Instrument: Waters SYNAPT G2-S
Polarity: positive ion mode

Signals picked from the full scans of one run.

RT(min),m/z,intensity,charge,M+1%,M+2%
7.76,450.177,1.3e4,1,27,41
7.76,240.231,1.2e4,-,-,-
7.76,427.161,1.2e4,1,31,51
7.76,343.294,6.4e3,-,-,-
7.76,365.276,5.9e3,-,-,-
7.76,649.296,3.4e3,-,-,-
7.76,317.756,3.2e3,-,-,-
7.76,317.851,3.0e3,-,-,-
7.76,796.315,3.0e3,-,-,-
7.76,565.766,2.9e3,-,-,-
7.81,406.143,7.7e4,-,-,-
7.81,391.141,1.0e4,-,-,-
7.81,404.147,4.9e3,-,-,-
7.81,380.188,4.2e3,-,-,-
7.84,447.169,6.9e4,-,-,-
7.84,424.154,8.1e3,-,-,-
7.84,413.144,4.7e3,-,-,-
7.84,445.173,4.4e3,1,40,-
7.84,507.075,3.2e3,-,-,-
7.84,183.103,2.9e3,-,-,-
7.88,250.177,4.3e3,-,-,-
7.91,200.237,5.1e3,-,-,-
7.91,351.214,4.9e3,-,-,-
7.95,158.154,6.1e3,-,-,-
7.95,365.170,4.4e3,-,-,-
7.95,343.188,4.0e3,-,-,-
7.95,301.075,3.6e3,-,-,-
7.98,240.232,2.7e4,-,-,-
7.98,365.276,2.5e4,-,-,-
7.98,343.295,1.8e4,-,-,-
7.98,381.250,1.4e4,-,-,-
7.98,214.252,1.2e4,-,-,-
7.98,148.977,4.8e3,-,-,-
8.02,230.248,1.1e5,1,14,-
8.02,113.964,1.8e4,1,6,-
8.02,131.974,9.6e3,-,-,-
8.02,146.961,5.1e3,-,-,-
8.02,303.231,4.3e3,1,24,-
8.02,120.024,3.8e3,-,-,-
8.02,288.289,3.6e3,-,-,-
8.05,271.187,7.0e3,-,-,-
8.05,130.966,6.4e3,-,-,-
8.05,244.263,5.4e3,-,-,-
8.13,128.951,1.7e4,-,-,-
8.13,241.884,3.3e3,1,25,-
8.13,72.937,3.0e3,-,-,-
8.16,392.144,2.9e3,-,-,-
8.20,460.268,1.4e4,1,32,8
8.23,357.203,8.2e4,1,20,-
8.23,373.176,2.0e4,1,24,-
8.23,149.023,9.8e3,-,-,-
8.23,245.078,5.5e3,-,-,-
8.23,393.136,4.1e3,1,31,-
8.27,420.158,3.9e3,1,30,-
8.37,415.210,6.2e4,1,26,6
8.37,453.166,6.2e4,1,27,13
8.37,437.192,5.3e4,1,26,6
8.37,119.086,1.1e4,1,11,-
8.40,282.278,5.4e3,-,-,-
8.40,351.193,3.2e3,-,-,-
8.40,389.229,3.0e3,1,28,-
8.44,374.325,1.9e4,-,-,-
8.44,277.216,1.3e4,1,21,-
8.48,304.299,1.3e4,-,-,-
8.48,295.226,8.1e3,1,22,-
8.55,268.263,1.8e4,1,16,-
8.55,371.326,1.6e4,-,-,-
8.55,832.503,1.6e4,1,44,-
8.55,209.190,1.4e4,1,15,-
8.55,837.458,1.2e4,1,47,-
8.55,393.308,1.0e4,1,15,-
8.55,876.529,9.5e3,1,50,-
8.55,471.773,8.8e3,2,55,-
8.55,493.786,8.6e3,2,59,-
8.55,881.485,8.2e3,-,-,-
8.55,853.432,7.5e3,1,44,-
8.55,449.759,7.2e3,2,42,-
8.55,515.798,6.7e3,2,66,-
8.55,920.555,6.5e3,-,-,-
8.55,409.282,5.9e3,-,-,-
8.55,474.250,5.9e3,-,-,-
8.55,925.512,5.9e3,-,-,-
8.55,537.812,5.4e3,2,71,-
8.55,452.237,5.3e3,-,-,-
8.55,513.321,5.0e3,-,-,-
8.55,491.308,4.8e3,-,-,-
8.55,482.237,4.4e3,-,-,-
8.55,941.485,4.1e3,-,-,-
8.55,964.582,4.0e3,-,-,-
8.55,430.224,4.0e3,-,-,-
8.55,427.746,3.9e3,-,-,-
8.55,105.070,3.6e3,-,-,-
8.55,460.224,3.5e3,-,-,-
8.55,249.183,3.5e3,-,-,-
8.55,540.290,3.4e3,-,-,-
8.55,526.263,3.4e3,-,-,-
8.55,469.295,3.2e3,-,-,-
8.55,447.280,3.1e3,-,-,-
8.55,507.289,2.9e3,-,-,-
8.59,744.451,3.2e4,1,40,12
